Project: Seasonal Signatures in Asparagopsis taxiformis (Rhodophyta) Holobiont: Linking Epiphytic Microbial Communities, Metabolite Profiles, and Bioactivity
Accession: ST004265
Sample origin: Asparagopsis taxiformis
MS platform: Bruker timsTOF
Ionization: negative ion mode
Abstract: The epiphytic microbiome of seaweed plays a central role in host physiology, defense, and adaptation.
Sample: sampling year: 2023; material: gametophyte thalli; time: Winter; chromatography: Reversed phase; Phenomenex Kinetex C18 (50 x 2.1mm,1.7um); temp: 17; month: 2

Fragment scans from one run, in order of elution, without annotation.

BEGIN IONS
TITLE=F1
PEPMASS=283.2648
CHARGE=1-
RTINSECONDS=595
157.0765 1
283.2646 100
END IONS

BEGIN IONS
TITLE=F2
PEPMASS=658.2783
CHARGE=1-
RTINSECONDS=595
126.9071 69
284.2606 100
313.2903 40
612.3349 40
END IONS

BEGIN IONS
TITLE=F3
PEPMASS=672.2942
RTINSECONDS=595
116.9286 10
126.9020 10
284.2603 100
285.2661 22
305.0013 7
340.3259 8
448.2485 7
468.2545 9
488.2558 13
612.3297 7
672.3010 8
END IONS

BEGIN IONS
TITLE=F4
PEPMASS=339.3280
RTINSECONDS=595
222.1590 13
339.3282 100
END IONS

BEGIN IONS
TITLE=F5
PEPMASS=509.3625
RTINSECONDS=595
126.9057 100
END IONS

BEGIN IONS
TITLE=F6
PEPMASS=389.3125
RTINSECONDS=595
329.2908 100
END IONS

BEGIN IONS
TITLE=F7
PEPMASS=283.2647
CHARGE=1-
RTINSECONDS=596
265.2514 1
283.2646 100
END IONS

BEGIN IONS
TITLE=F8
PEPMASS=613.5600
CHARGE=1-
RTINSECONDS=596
283.2648 100
284.2683 16
285.2691 1
534.3571 1
END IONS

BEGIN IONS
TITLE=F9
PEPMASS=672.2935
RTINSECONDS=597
126.9035 15
143.9229 12
282.2805 33
284.2597 100
285.2616 15
309.9464 13
428.2430 19
448.2513 14
468.2491 36
488.2554 23
END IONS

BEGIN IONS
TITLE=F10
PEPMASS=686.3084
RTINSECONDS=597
126.9064 47
283.2585 23
312.2245 21
312.2927 22
361.2725 25
641.5738 100
642.5803 33
END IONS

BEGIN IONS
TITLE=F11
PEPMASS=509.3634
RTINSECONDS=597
126.9033 100
END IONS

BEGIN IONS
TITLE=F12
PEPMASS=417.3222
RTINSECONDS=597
168.1027 41
374.7805 100
END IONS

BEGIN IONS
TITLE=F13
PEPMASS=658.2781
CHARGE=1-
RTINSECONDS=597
284.2574 45
312.2904 100
END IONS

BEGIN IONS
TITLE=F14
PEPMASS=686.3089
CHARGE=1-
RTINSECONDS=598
126.9063 42
283.2652 65
312.2895 100
313.2968 43
491.7311 44
496.2858 66
641.5784 100
642.5675 38
END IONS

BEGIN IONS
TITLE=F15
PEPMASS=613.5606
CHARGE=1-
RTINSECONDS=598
283.2407 1
283.2650 100
284.2672 13
533.3568 1
END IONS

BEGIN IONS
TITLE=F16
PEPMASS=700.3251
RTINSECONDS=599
126.9050 17
264.9924 8
312.2909 100
313.2960 22
456.2664 18
476.2747 13
477.2838 12
496.2863 12
497.2844 9
516.2897 16
540.2715 6
641.5751 59
642.5745 12
END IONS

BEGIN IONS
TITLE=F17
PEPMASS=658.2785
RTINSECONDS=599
126.9041 60
284.2587 100
312.2954 35
593.3237 26
END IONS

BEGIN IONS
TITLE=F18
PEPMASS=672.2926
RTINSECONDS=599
126.9050 100
161.0088 22
282.2820 22
284.2599 73
339.3303 22
340.3287 34
468.2500 31
469.2551 27
489.2577 22
594.3152 27
END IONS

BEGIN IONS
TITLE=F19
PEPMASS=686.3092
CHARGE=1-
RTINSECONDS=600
126.9053 37
312.2923 100
313.2929 28
456.2633 15
476.2797 14
496.2797 19
527.9895 13
641.5757 42
END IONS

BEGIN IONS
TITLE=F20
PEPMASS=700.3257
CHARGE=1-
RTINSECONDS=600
116.9299 4
126.9051 4
216.9924 6
285.0016 4
297.2417 3
305.0081 5
312.2920 100
313.2924 17
427.2775 3
476.2771 13
477.2794 4
496.2853 17
516.2893 16
517.2905 3
540.2729 7
547.6644 5
558.8370 3
641.5768 41
642.5732 9
END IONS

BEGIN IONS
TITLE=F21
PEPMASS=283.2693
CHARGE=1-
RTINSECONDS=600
221.0666 50
265.2537 100
276.2504 36
END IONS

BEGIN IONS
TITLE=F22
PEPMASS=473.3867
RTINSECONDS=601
457.3543 12
473.3839 100
END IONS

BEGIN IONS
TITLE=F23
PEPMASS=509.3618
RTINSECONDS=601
433.2641 100
END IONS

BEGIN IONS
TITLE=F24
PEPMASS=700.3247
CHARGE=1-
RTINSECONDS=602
126.9036 4
216.9887 9
305.0026 4
312.2709 3
312.2910 100
313.2946 21
338.9865 3
405.0370 4
456.2718 8
457.2726 9
476.2763 18
490.6850 3
496.2830 16
497.2824 4
516.2860 13
517.2916 5
540.2744 4
560.2778 3
641.5735 43
642.5765 10
END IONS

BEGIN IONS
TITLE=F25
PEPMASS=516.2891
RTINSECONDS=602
126.9043 100
416.2561 36
473.3869 43
END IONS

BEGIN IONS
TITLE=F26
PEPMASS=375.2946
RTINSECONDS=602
299.0449 100
END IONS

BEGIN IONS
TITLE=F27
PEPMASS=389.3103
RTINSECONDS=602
329.2889 100
END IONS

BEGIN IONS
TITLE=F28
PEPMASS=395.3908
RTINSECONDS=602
395.3901 100
END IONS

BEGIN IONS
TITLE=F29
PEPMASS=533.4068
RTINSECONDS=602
126.9053 20
219.0830 4
387.2774 4
473.3870 100
474.3864 40
475.3866 6
END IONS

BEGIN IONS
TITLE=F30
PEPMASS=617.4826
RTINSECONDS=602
126.9058 22
284.2652 26
363.1861 63
364.1896 21
531.3724 64
532.3708 16
533.3845 15
601.4518 100
602.4533 21
617.4856 39
END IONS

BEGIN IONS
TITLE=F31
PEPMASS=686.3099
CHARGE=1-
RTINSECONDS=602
126.9056 29
312.2925 91
313.2852 19
313.2964 34
476.2721 27
494.0969 25
494.4373 21
496.2842 31
516.2850 29
540.2750 16
641.5724 100
642.5617 21
END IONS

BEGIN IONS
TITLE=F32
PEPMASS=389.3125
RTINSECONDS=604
329.2817 100
329.2911 95
END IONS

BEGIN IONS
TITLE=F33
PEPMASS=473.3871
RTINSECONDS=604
219.0887 10
387.2774 7
457.3432 14
473.3846 100
END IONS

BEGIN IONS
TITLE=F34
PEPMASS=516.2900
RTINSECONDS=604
126.9053 100
154.1214 25
255.2311 24
473.3903 31
END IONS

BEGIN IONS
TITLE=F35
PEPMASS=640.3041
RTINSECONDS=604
126.9047 35
161.1018 25
309.2793 100
310.2834 31
END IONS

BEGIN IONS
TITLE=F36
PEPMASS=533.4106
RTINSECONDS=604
126.9051 11
156.8667 4
219.0894 3
417.2418 3
473.3866 100
474.3903 21
475.3857 6
END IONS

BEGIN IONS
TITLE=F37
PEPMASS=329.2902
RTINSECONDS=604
283.2648 38
284.2685 4
311.2778 16
312.2830 7
313.2556 6
329.2891 100
END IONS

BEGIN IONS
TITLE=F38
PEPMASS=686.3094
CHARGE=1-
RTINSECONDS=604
126.9060 20
312.2921 100
313.2930 15
436.2641 11
456.2722 21
476.2719 21
496.2858 13
516.2892 18
567.5294 11
641.5790 38
642.5742 13
653.3531 10
END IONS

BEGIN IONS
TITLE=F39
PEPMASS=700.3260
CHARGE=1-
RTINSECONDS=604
126.9061 2
227.1998 3
238.0327 2
264.0052 5
264.9929 3
284.9912 3
284.9988 5
305.0048 5
312.2921 100
313.1797 2
313.2949 15
325.0106 3
426.2791 4
436.2701 4
437.2674 2
456.2663 7
476.2770 16
496.2806 11
497.2905 6
498.2931 2
516.2883 8
517.2912 5
539.4534 2
540.2692 5
542.2839 3
560.2739 3
641.5752 28
642.5800 9
END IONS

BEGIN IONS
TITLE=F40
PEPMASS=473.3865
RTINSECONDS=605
219.0890 13
388.2830 10
473.3850 100
END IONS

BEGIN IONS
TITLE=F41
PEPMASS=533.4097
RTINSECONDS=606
126.9052 10
473.3850 100
474.3902 43
474.8938 3
475.3808 4
475.3854 5
END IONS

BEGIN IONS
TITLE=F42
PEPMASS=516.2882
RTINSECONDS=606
126.9059 100
END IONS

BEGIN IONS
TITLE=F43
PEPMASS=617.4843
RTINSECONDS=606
126.9047 14
283.2634 19
285.2718 14
363.1845 100
364.1869 22
531.3726 100
532.3793 33
533.3625 13
601.4537 62
617.4834 30
END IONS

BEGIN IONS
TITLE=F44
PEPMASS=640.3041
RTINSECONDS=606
126.9043 53
161.1003 78
283.2626 37
299.0275 38
309.2797 100
END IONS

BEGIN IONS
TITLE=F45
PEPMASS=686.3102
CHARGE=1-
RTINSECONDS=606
126.9072 25
255.2344 16
312.2935 100
313.2966 36
391.0219 16
476.2777 40
516.2933 16
641.5421 19
641.5721 37
642.5817 21
END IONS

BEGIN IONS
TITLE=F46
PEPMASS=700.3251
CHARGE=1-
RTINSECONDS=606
126.9052 4
174.9738 3
264.9915 5
284.9973 4
305.0038 5
311.7921 2
312.2919 100
313.2943 20
456.2694 11
476.2791 12
477.2793 2
496.2813 17
497.2832 4
516.2502 2
516.2863 9
517.2929 3
540.2734 3
541.2748 2
560.2829 4
641.5729 30
642.5663 6
END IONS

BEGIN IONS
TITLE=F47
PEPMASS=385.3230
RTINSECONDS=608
385.3221 100
END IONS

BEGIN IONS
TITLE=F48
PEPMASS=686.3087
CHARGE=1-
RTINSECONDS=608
126.9043 15
312.2896 100
313.2932 29
314.2973 18
456.2538 14
456.2696 13
476.2832 20
477.2672 13
496.2973 14
641.5689 40
642.5731 22
END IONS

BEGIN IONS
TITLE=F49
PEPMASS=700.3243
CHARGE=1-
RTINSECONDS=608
112.9844 2
305.0019 4
312.2917 100
313.2943 17
316.0703 2
426.2777 4
456.2679 9
457.2734 2
476.2732 10
496.2807 11
497.2877 4
516.2943 12
517.2906 2
540.2726 4
541.2799 2
560.2775 3
574.3629 2
641.5743 31
642.5768 5
END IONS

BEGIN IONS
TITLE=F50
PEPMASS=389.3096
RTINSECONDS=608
329.2879 100
END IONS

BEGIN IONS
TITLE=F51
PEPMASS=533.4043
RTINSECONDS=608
126.9054 8
157.0715 3
185.1196 4
473.3857 100
474.3875 63
475.3894 9
END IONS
